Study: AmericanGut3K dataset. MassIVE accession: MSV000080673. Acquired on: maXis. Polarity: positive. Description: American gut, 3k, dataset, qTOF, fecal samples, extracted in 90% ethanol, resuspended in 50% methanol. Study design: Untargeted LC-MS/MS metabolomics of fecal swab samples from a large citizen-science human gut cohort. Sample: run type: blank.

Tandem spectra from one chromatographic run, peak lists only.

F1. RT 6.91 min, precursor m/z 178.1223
178.1240 (100)
119.0500 (27)
166.9949 (7)
91.0562 (6)

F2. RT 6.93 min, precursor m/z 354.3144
331.3044 (100)
313.2942 (77)
354.3152 (63)
113.0787 (60)
313.6685 (41)
218.8757 (37)
309.7866 (34)
310.1167 (34)
77.0032 (33)
332.3072 (32)
287.2734 (30)
149.0773 (29)
295.2582 (29)
120.9699 (28)
143.0881 (26)
211.1483 (23)
139.0912 (20)
310.2756 (20)
296.2812 (17)

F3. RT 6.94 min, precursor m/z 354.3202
331.3023 (100)
354.3214 (49)
107.0502 (28)
332.3131 (26)
313.2953 (14)
320.9554 (13)
261.2300 (13)
167.1768 (12)
266.2472 (12)
77.0076 (11)
113.0760 (10)
75.0260 (10)
291.1723 (10)
295.2726 (10)
129.0733 (9)
333.2741 (9)
109.1006 (8)
308.8501 (8)
334.3131 (8)
282.2789 (7)
298.1652 (7)

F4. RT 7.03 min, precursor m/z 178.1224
178.1243 (100)
119.0489 (18)
91.0593 (12)
151.0764 (4)

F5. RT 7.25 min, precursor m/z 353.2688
331.3046 (100)
353.2693 (78)
313.2863 (30)
332.3063 (28)
159.1176 (18)
113.0802 (18)
131.0888 (18)
95.0148 (15)
127.0932 (14)
99.0624 (13)
145.1019 (12)
77.0070 (11)
147.0876 (11)
338.3473 (11)
125.1343 (9)
296.2823 (9)
89.0436 (9)
205.1887 (9)
349.3193 (8)
295.2642 (8)
303.3039 (8)
91.0584 (7)

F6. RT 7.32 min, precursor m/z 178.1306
91.0542 (100)
119.0492 (99)
135.0296 (30)
101.0943 (27)

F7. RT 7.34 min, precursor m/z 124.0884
124.0876 (100)
124.0422 (13)
123.0883 (5)

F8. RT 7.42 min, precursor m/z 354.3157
331.3027 (100)
354.3201 (73)
313.2962 (32)
117.0721 (23)
113.0768 (18)
103.0592 (15)
295.2872 (14)
332.3119 (12)
75.0243 (9)
128.1505 (8)
77.0060 (8)
131.0881 (8)
76.0270 (8)
333.3036 (7)
349.3083 (7)
121.0647 (7)
213.1676 (7)
246.2264 (7)
99.0636 (7)
137.0635 (6)
139.1499 (6)
85.0460 (6)

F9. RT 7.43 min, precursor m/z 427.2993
427.3048 (100)
299.7870 (11)
119.0485 (8)
255.1226 (7)
408.3921 (7)
234.9717 (6)
425.2819 (5)

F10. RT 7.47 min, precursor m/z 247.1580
124.0870 (100)
189.1172 (10)
125.0873 (7)
212.1426 (7)
230.0930 (6)
148.0839 (5)

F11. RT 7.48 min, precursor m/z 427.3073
427.3045 (100)
187.9752 (12)
336.3229 (12)
400.9646 (10)
242.9904 (10)
425.4641 (9)
315.1284 (9)
98.1020 (8)
284.8195 (8)
309.2845 (8)
425.1884 (8)
157.0762 (7)
271.1499 (7)
292.0512 (6)
385.2279 (6)
261.0695 (6)
366.3079 (5)
389.2750 (5)

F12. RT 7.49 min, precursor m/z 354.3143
331.3034 (100)
313.2898 (38)
296.2840 (27)
113.0786 (23)
333.3044 (20)
332.3045 (17)
117.0746 (16)
97.1032 (14)
332.2730 (13)
250.9871 (13)
309.2282 (12)
131.0920 (12)
295.2867 (12)
95.0159 (11)
129.0725 (9)
121.0717 (9)
155.1749 (9)
155.1292 (8)
221.1121 (8)
246.1374 (8)
127.0940 (7)
314.2906 (7)

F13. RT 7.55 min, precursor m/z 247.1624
124.0868 (100)
148.0906 (11)
125.0907 (9)
206.1423 (7)
206.8186 (6)
165.1159 (5)
147.0570 (4)
177.1293 (4)
118.9661 (3)

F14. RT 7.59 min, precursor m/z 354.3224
331.3036 (100)
77.0051 (22)
313.2917 (17)
117.0718 (14)
332.3069 (14)
95.0175 (12)
99.0628 (12)
127.0944 (11)
338.3406 (11)
349.3198 (10)
313.2336 (10)
147.0815 (9)
113.0833 (9)
315.3019 (9)
129.0736 (7)
296.2865 (6)
175.1539 (6)
87.0441 (6)
95.0876 (6)
89.0426 (5)
85.1027 (5)
111.1180 (5)

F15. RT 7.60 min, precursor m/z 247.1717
124.0866 (100)
148.0879 (11)
165.1123 (11)
184.8930 (11)
206.1415 (10)
230.1348 (6)
107.9593 (5)
125.0812 (5)
207.1457 (5)

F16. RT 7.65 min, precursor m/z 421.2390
421.2351 (100)
377.3259 (15)
321.1479 (13)
374.9897 (11)
221.0640 (7)
419.0961 (7)
374.9482 (7)
223.1539 (7)
381.3097 (7)
195.1239 (6)
405.3625 (6)
339.2799 (5)
146.9850 (5)
405.3207 (5)
223.1143 (5)
353.7037 (5)
230.7982 (4)
403.2463 (4)

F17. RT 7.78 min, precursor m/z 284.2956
284.2967 (100)
126.0549 (4)
242.2817 (4)
219.1728 (4)
130.1227 (3)
209.1609 (3)
106.0596 (3)

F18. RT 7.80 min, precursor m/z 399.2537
299.1597 (100)
399.2491 (40)
199.0732 (32)
101.0974 (20)
300.1576 (12)
200.0894 (10)
338.3418 (10)
229.1201 (9)
342.7742 (9)
90.9773 (8)
380.7473 (8)
157.0997 (8)
384.3134 (8)
367.2646 (7)
232.9608 (7)
328.8108 (7)
353.2227 (6)
397.3268 (6)
283.2549 (6)
397.1841 (5)

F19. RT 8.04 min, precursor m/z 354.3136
331.3050 (100)
354.3186 (39)
313.2874 (20)
117.0729 (17)
101.0449 (16)
77.0049 (14)
75.0278 (12)
257.2289 (10)
349.3276 (10)
111.0610 (9)
100.0625 (8)
205.1629 (8)
147.0817 (8)
295.2858 (8)
149.0962 (7)
85.0468 (7)
301.2598 (7)
97.0978 (7)
117.0930 (7)
333.2988 (7)
118.0825 (6)
99.0618 (6)

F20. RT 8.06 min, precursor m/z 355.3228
331.3021 (100)
313.2876 (26)
332.3083 (23)
95.0171 (22)
355.3186 (19)
353.2854 (17)
107.0490 (16)
99.0621 (16)
295.2916 (14)
129.0713 (14)
338.3240 (14)
114.0911 (12)
147.0844 (12)
162.1001 (12)
311.2923 (12)
353.3543 (10)
91.0540 (9)
331.2324 (9)
231.2271 (9)
314.2738 (9)
77.0061 (8)
310.3031 (8)

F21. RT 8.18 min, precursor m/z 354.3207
331.3024 (100)
354.3205 (39)
77.0077 (34)
313.2965 (29)
332.2973 (28)
75.0258 (26)
117.0735 (17)
89.0402 (14)
101.0432 (14)
113.0807 (12)
184.8848 (11)
111.0646 (11)
314.2878 (10)
147.0854 (10)
203.1039 (9)
296.2859 (9)
87.0455 (8)
95.0848 (8)
349.3200 (8)
230.1414 (7)
317.1061 (7)
181.1992 (7)

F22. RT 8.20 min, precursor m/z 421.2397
421.2354 (100)
321.1458 (24)
221.0540 (20)
195.1202 (12)
377.3262 (11)
419.1962 (8)
134.0899 (8)
122.1031 (7)
89.0600 (6)
146.9800 (6)
133.0876 (5)
207.1393 (5)
405.3030 (5)
321.3244 (4)
284.8115 (4)
419.0747 (4)
248.0594 (4)

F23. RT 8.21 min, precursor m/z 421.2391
321.1507 (100)
146.9845 (53)
255.2400 (49)
195.1134 (48)
333.9319 (48)
85.0988 (47)
419.2666 (43)
273.0480 (40)
167.0139 (39)
203.0367 (39)
405.3521 (37)
115.0756 (35)
419.0893 (35)
141.0834 (32)
322.1375 (31)
155.1460 (29)
205.1040 (29)
273.2369 (28)
341.2062 (28)
419.0563 (25)
239.1517 (24)
377.1984 (21)

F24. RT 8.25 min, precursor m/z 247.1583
124.0861 (100)
125.0885 (14)
165.1148 (7)
203.1194 (5)
188.9684 (5)
206.1433 (5)
157.0162 (5)
189.1180 (3)

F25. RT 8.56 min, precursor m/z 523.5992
523.6042 (100)
190.9010 (31)
295.1906 (10)
250.8789 (9)
162.9060 (8)
284.8116 (8)
124.0883 (8)
229.1456 (8)
233.1774 (8)
282.8019 (8)
447.3249 (8)
505.3272 (7)
509.9991 (7)
242.1342 (7)
338.8085 (7)
359.7849 (7)
383.1452 (7)
463.2590 (6)
520.5954 (6)
188.9078 (5)
282.2903 (5)

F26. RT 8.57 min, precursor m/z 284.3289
284.3328 (100)
109.1133 (9)
231.8968 (7)
203.8736 (6)
265.2530 (6)
102.0913 (6)
173.0601 (5)
259.8917 (5)
241.8172 (5)
206.8699 (4)
97.0650 (4)
200.8717 (3)
243.8655 (3)

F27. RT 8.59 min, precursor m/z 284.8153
283.1489 (100)
139.9485 (97)
234.9069 (91)
134.1681 (79)
243.8692 (76)
188.9330 (68)
132.0156 (62)
236.8784 (62)
202.0661 (56)

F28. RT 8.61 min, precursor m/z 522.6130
190.9026 (100)
270.3194 (41)
192.9010 (36)
186.1201 (31)
81.0312 (31)
181.9572 (30)
131.0720 (25)
310.3150 (24)
389.2590 (24)
268.2567 (23)
124.0891 (22)
520.5831 (22)
168.9225 (21)
235.1570 (21)
337.8132 (21)
443.8047 (21)
462.3225 (21)
162.9080 (20)
270.9970 (19)
486.2325 (19)
493.7729 (19)
203.1897 (18)

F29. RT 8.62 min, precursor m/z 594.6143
310.3109 (100)
327.3294 (28)
311.3131 (26)
328.3392 (21)
309.3216 (18)
463.1445 (9)
591.6157 (9)
203.1257 (8)
551.0413 (7)
576.2419 (7)
291.0712 (6)
310.2553 (6)
353.2101 (6)
540.2891 (6)
282.8186 (6)
353.2532 (5)
420.9777 (5)
175.1329 (5)
233.1769 (5)
506.5421 (5)
385.7460 (5)
329.3477 (5)

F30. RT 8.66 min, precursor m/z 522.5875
190.8970 (100)
464.5198 (47)
354.2654 (45)
240.2442 (44)
181.9554 (40)
146.9127 (35)
227.1949 (35)
125.0828 (34)
188.9099 (33)
192.9130 (33)
519.3873 (33)
353.2693 (31)
169.9223 (29)
290.8268 (28)
293.8310 (28)
271.3126 (27)
463.8006 (27)
191.8826 (26)
199.1145 (26)
321.3056 (25)
145.9853 (24)
149.0602 (24)

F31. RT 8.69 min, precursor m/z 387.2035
387.1987 (100)
385.2551 (14)
287.1061 (9)
225.0750 (9)
339.3448 (9)
190.9004 (8)
373.1917 (7)
164.1234 (6)
86.0604 (6)
367.1717 (5)
371.2287 (5)
273.1228 (4)
281.2180 (4)

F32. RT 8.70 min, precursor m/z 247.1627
124.0875 (100)
148.0870 (11)
206.1358 (11)
189.1198 (5)
125.0906 (3)

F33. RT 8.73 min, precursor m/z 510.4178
508.5830 (100)
256.2610 (19)
185.9454 (15)
168.9204 (13)
268.8605 (11)
508.5257 (10)
141.1684 (10)
188.0416 (10)
283.2664 (9)
192.0402 (8)
180.9892 (8)
282.8354 (7)
287.1999 (7)
117.0928 (7)
215.1642 (6)
508.6581 (6)
157.1234 (5)
193.1953 (5)
283.1634 (5)
386.7840 (5)
169.9144 (5)
507.4464 (5)

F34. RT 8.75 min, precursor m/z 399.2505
299.1639 (100)
399.2560 (74)
199.0716 (49)
101.0960 (25)
83.0877 (21)
190.8963 (16)
300.1690 (10)
165.0943 (10)
225.0920 (10)
199.0989 (8)
378.1803 (7)
143.0107 (7)
300.1281 (7)
145.0418 (7)
363.7161 (6)
88.0481 (6)
127.1421 (6)
255.1430 (6)
98.9836 (6)
124.9935 (6)
383.2617 (6)
181.0842 (5)

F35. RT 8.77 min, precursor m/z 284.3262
81.0696 (100)
282.2838 (100)
228.8696 (97)
240.2706 (94)
268.2666 (85)
127.1125 (76)
215.8932 (73)
150.1305 (64)
257.0997 (64)
208.8821 (58)
238.1545 (58)

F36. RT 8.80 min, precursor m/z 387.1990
387.1989 (100)
341.1898 (20)
385.2516 (14)
165.1667 (13)
134.0864 (12)
97.0666 (9)
168.0766 (9)
121.0887 (8)
97.0962 (7)
342.7675 (6)
90.9789 (6)
324.2039 (6)

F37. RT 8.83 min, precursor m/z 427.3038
427.3040 (100)
338.3430 (17)
143.0618 (12)
324.3105 (11)
105.0326 (9)
289.1865 (9)
282.2885 (9)
197.1892 (8)
311.2987 (8)
318.3085 (8)
115.0212 (8)
409.1064 (8)
337.3309 (7)
189.0918 (6)
211.0938 (6)
384.7351 (6)
415.1542 (6)
381.2584 (5)
384.3874 (5)
385.2389 (5)
409.2697 (5)
425.4917 (5)

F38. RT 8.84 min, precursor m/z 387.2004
387.1949 (100)
385.2476 (36)
385.2923 (14)
385.1479 (14)
341.2088 (11)
143.0143 (11)
284.1619 (8)
249.2221 (8)
283.1448 (8)
223.0927 (7)
288.1140 (7)
312.3205 (6)
130.0578 (5)
202.0932 (5)
165.0959 (5)
206.1343 (4)
384.2696 (4)
122.0629 (4)

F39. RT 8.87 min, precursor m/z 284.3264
284.3293 (100)
168.0949 (13)
197.1935 (12)
133.0845 (11)
103.0035 (10)
259.8878 (10)
243.2881 (8)
239.1487 (7)
212.1213 (7)
232.1177 (7)
158.0698 (6)
268.2577 (5)
241.2750 (5)

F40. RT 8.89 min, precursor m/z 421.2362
321.1407 (100)
146.9811 (75)
221.0591 (74)
192.0111 (33)
195.1225 (31)
159.9831 (28)
136.0430 (25)
405.3536 (25)
286.9929 (23)
99.1164 (22)
210.0161 (22)
89.0582 (20)
239.1485 (19)
363.1917 (19)
121.0300 (18)
419.2837 (18)
251.1836 (18)
257.1467 (18)
322.1550 (18)
379.2999 (18)
181.0467 (16)
224.1259 (16)

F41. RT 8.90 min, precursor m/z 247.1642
124.0860 (100)
247.1664 (14)
125.0890 (12)
148.0881 (7)
189.1149 (6)
165.1109 (4)
187.0916 (4)

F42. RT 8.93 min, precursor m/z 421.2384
321.1391 (100)
195.1237 (48)
184.8914 (43)
419.2528 (36)
141.0906 (32)
419.2275 (29)
85.0996 (27)
223.1226 (25)
154.0622 (24)
149.0232 (22)
146.9839 (21)
239.1574 (21)
379.3067 (21)
89.0571 (20)
353.0931 (20)
405.3331 (18)
255.2253 (16)

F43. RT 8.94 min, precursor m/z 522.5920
522.5977 (100)
190.9005 (21)
192.8932 (4)
520.5878 (3)
509.4058 (3)
191.9045 (3)
385.8257 (3)
270.3139 (3)
301.0621 (2)
124.0890 (2)
310.8032 (2)
514.8636 (2)
87.0414 (2)
311.2923 (2)
520.3234 (2)
225.0406 (2)
391.7950 (2)
415.2305 (2)
89.0613 (2)
373.2416 (2)
186.9476 (2)
292.8281 (2)

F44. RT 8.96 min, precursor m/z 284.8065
283.1519 (100)
242.8870 (82)
171.1612 (72)
237.8638 (59)
260.8033 (59)
138.0467 (46)
203.0872 (46)
203.8802 (44)

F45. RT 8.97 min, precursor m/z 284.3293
284.3312 (100)
233.9006 (15)
259.9007 (12)
154.0749 (10)
151.0469 (9)
202.0591 (7)
190.8778 (7)
169.1564 (7)
268.2984 (7)
242.2925 (6)
161.0859 (6)
223.1331 (6)
221.8644 (6)
226.9033 (6)
218.8006 (5)
242.8625 (4)

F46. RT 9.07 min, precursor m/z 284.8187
165.1573 (100)
159.0837 (80)
143.1300 (73)
215.8872 (73)
211.0493 (70)
271.0832 (70)

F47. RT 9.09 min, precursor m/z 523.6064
523.6022 (100)
190.9010 (53)
521.5726 (12)
124.0880 (11)
208.9123 (10)
267.2686 (7)
520.5660 (7)
114.0401 (6)
162.1098 (6)
171.1379 (6)
188.9036 (6)
270.3186 (6)
304.9775 (6)
343.8607 (6)
488.8675 (6)
87.0461 (5)
220.8752 (5)
380.9499 (5)
113.1308 (5)
219.1217 (5)
290.8309 (5)
192.9079 (5)

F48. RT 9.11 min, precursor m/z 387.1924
385.3592 (100)
341.1920 (93)
324.3341 (86)
296.3418 (84)
385.2546 (81)
385.2926 (81)
385.2090 (79)
220.1153 (74)
167.0697 (70)
100.0754 (60)
329.0999 (58)
342.7711 (51)
383.7695 (49)
263.1650 (44)

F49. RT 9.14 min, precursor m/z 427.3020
427.3070 (100)
425.3565 (16)
90.9737 (12)
359.1660 (10)
381.2982 (9)
425.1550 (9)
185.1103 (9)
425.2144 (9)
253.1591 (9)
385.2411 (9)
129.9624 (8)
215.1032 (8)
149.0489 (7)
303.2701 (7)
270.7052 (6)
408.3407 (6)
266.9896 (6)
307.8344 (5)
308.2653 (5)
381.9084 (5)
386.9975 (5)
425.4944 (5)

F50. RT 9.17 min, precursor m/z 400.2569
299.1613 (100)
199.0706 (67)
400.2551 (25)
101.0953 (21)
283.2634 (9)
144.0140 (8)
245.1691 (7)
225.0865 (7)
200.0678 (7)
223.2794 (6)
125.0031 (6)
98.9850 (6)
231.1030 (6)
243.0980 (6)
99.0446 (6)
337.8177 (5)
382.2270 (5)
169.0283 (5)
358.0764 (5)
143.0121 (5)
344.1943 (5)
271.1586 (4)

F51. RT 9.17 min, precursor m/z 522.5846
190.9000 (100)
290.8215 (18)
520.5773 (17)
99.1150 (16)
162.9105 (13)
315.1891 (12)
507.4250 (12)
515.3499 (12)
208.9120 (11)
125.9567 (11)
161.1312 (11)
217.1197 (11)
242.2910 (10)
191.9125 (10)
519.5106 (10)
352.9143 (9)
356.2866 (8)
112.9260 (8)
168.9179 (8)
356.2117 (8)
188.8842 (7)
303.8100 (7)

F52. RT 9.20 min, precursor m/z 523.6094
190.9030 (100)
191.9002 (10)
271.3232 (8)
520.4251 (7)
270.3218 (6)
155.0685 (6)
298.3523 (5)
327.2017 (5)
308.8389 (5)
99.1168 (4)
181.9492 (4)
287.1385 (4)
185.9503 (4)
272.7811 (4)
285.6837 (4)
355.2340 (4)
376.1039 (4)
146.9123 (3)
290.8329 (3)
510.0631 (3)
516.5706 (3)
192.8927 (3)

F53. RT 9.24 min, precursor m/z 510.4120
508.5811 (100)
185.9453 (28)
133.0880 (25)
168.9166 (23)
256.2650 (21)
283.1662 (17)
285.8701 (17)
85.1025 (12)
495.3818 (12)
323.9414 (11)
181.1079 (11)
204.9843 (11)
268.8440 (11)
165.0912 (11)
243.2758 (10)
272.2594 (10)
312.9629 (10)
508.2476 (10)
491.3906 (10)
99.0785 (9)
204.1283 (9)
194.0467 (9)

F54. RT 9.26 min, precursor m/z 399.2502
399.2528 (100)
299.1611 (62)
199.0718 (55)
190.9008 (21)
300.1692 (16)
101.0975 (15)
115.9603 (11)
200.0783 (9)
225.0893 (8)
387.0115 (7)
83.0853 (6)
263.1284 (6)
271.1408 (6)
358.0534 (6)
397.3467 (6)
95.0579 (5)
106.0416 (5)
233.0532 (5)
243.0954 (5)
157.8420 (5)
102.0975 (4)
397.2410 (4)

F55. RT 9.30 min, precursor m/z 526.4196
523.6017 (100)
190.9033 (61)
524.6036 (23)
509.4122 (21)
327.2027 (15)
191.8986 (14)
470.2450 (14)
80.9485 (13)
101.0050 (13)
510.4041 (12)
524.5714 (12)
338.9152 (10)
482.3715 (10)
117.0888 (9)
524.3914 (9)
119.0898 (9)
413.1291 (9)
175.0772 (8)
197.1881 (8)
266.1698 (8)
188.8983 (8)
107.9635 (8)

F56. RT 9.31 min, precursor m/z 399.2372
199.0719 (100)
299.1612 (86)
101.0943 (29)
143.0078 (21)
283.2647 (13)
83.0865 (11)
141.0343 (9)
84.0878 (8)
300.2018 (8)
98.9820 (7)
199.0304 (7)
382.3450 (7)
88.0753 (6)
167.0531 (6)
188.9095 (6)
327.2469 (6)
360.0376 (6)
125.0002 (6)
209.1151 (6)
187.0354 (6)
251.8991 (6)
284.8060 (6)

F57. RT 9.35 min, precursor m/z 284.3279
284.3303 (100)
262.9154 (11)
111.0043 (8)
153.0994 (7)
210.8806 (6)
242.8436 (5)
260.8972 (5)
116.1072 (5)
241.2741 (5)
239.1327 (4)
265.2418 (4)

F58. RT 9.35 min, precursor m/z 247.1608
124.0871 (100)
148.0870 (13)
125.0891 (9)
189.1146 (8)
206.1414 (8)
165.1096 (6)
83.0605 (5)
107.0649 (4)
85.0983 (4)

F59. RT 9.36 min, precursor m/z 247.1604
124.0867 (100)
165.1143 (10)
206.1411 (4)
125.0839 (4)
189.1173 (3)
207.1381 (3)

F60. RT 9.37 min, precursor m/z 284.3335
284.3337 (100)
282.2769 (7)
232.9002 (6)
235.8862 (6)
185.0440 (4)
242.2841 (4)

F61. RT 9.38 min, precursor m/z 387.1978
387.1998 (100)
385.2536 (59)
371.2346 (15)
385.2966 (11)
238.1095 (9)
342.2120 (8)
133.0892 (8)
180.8735 (7)
326.9012 (7)
130.0380 (7)
190.0623 (7)
218.9259 (7)
282.2975 (6)

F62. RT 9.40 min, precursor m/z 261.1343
261.1308 (100)
218.8683 (11)
259.2732 (7)
197.1519 (7)
236.9666 (7)

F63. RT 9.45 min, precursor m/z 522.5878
190.9010 (100)
520.5965 (29)
191.9024 (24)
124.0879 (22)
291.8250 (22)
290.8394 (19)
284.9732 (14)
271.0942 (14)
331.9754 (13)
200.1162 (12)
357.8350 (12)
464.9775 (12)
477.9775 (12)
240.2811 (11)
327.2044 (11)
357.1388 (11)
502.8130 (11)
299.9979 (10)
429.8775 (10)
485.2272 (10)
182.8937 (10)
146.9037 (9)
